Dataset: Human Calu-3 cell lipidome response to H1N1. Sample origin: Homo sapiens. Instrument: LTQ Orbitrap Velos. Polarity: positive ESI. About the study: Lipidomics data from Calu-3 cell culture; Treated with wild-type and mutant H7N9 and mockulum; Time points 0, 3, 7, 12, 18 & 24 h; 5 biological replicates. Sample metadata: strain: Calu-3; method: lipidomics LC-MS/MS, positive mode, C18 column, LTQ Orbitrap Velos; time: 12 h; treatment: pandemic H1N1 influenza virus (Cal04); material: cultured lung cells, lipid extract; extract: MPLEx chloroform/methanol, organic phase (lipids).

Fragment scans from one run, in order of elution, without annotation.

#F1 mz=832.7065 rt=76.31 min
183.9862,100.0 185.0638,18.3 186.0604,8.7 355.1991,5.4
772.4962,4.3 796.5276,3.2 808.0936,4.8 814.7113,18.2
815.8965,3.3

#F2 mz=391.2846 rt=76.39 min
71.1017,6.4 113.0917,26.5 148.9810,74.0 166.9789,16.0
261.0385,23.2 279.0960,100.0 373.2542,4.4

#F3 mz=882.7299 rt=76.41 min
184.0293,100.0 599.6094,3.1 600.5922,5.1 614.6635,3.7
626.7098,3.5 823.7679,6.1 864.1659,5.5 865.0927,8.2

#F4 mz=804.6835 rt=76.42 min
184.0189,100.0 184.9629,3.8 591.4855,3.5 786.5054,5.7
787.6466,3.2

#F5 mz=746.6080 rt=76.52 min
184.0202,100.0 547.4089,9.0 605.5894,35.4 728.6130,8.9
729.6383,7.1

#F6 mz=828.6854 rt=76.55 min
184.0028,100.0 560.5091,7.3 769.7058,3.8

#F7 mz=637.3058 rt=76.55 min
337.0232,10.2 393.0856,21.9 469.1171,7.0 525.1793,48.4
581.2419,100.0 637.3022,10.4

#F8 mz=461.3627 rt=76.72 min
141.0060,28.6 155.0623,23.6 289.0917,67.5 303.2110,31.4
307.1547,35.4 317.3340,8.4 321.2257,18.3 401.2281,32.2
402.3428,7.5 404.2870,7.1 405.2457,16.7 415.4610,7.1
419.2810,9.2 425.3216,8.4 427.2652,8.4 443.3354,100.0
444.3211,67.7 451.9395,7.8

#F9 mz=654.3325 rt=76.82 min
159.0447,7.9 252.0133,7.4 400.0961,8.9 422.4627,10.5
443.3496,10.5 514.7849,7.4 524.4861,9.4 548.6666,8.2
549.3914,14.3 568.6465,7.7 594.4485,8.7 595.9551,19.2
611.6790,12.6 612.5930,15.5 618.4167,17.5 636.2390,100.0
637.3807,36.9 645.4537,12.8

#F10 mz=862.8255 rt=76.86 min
504.4338,31.0 563.5933,66.1 565.4972,21.9 577.4885,100.0
589.6162,71.8 591.7178,20.1 603.7831,25.1 624.5993,38.2
637.9547,22.5 802.1871,41.0 803.7740,73.3 820.5275,18.8
824.0234,29.7 830.8547,46.5 834.3838,18.3 844.5681,86.4
845.5073,40.3 846.2549,37.4

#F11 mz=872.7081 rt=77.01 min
183.9890,100.0 184.9709,4.2 491.4791,3.8 504.3396,3.9
573.5164,10.2 575.5881,15.3 577.6859,6.0 599.3497,4.6
601.5229,3.5 616.6749,4.1 687.7933,11.6 813.5477,5.0
814.8611,5.6 837.8442,5.7 854.1888,9.5 855.0796,21.6
855.7382,28.7 856.5245,3.4

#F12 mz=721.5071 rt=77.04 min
184.0413,100.0 185.0634,10.1 483.5926,3.2 595.3888,7.5
661.4789,14.4 662.8660,5.4 663.7145,3.1 689.6305,3.4
692.1969,3.6 703.4534,24.6 704.5219,12.1
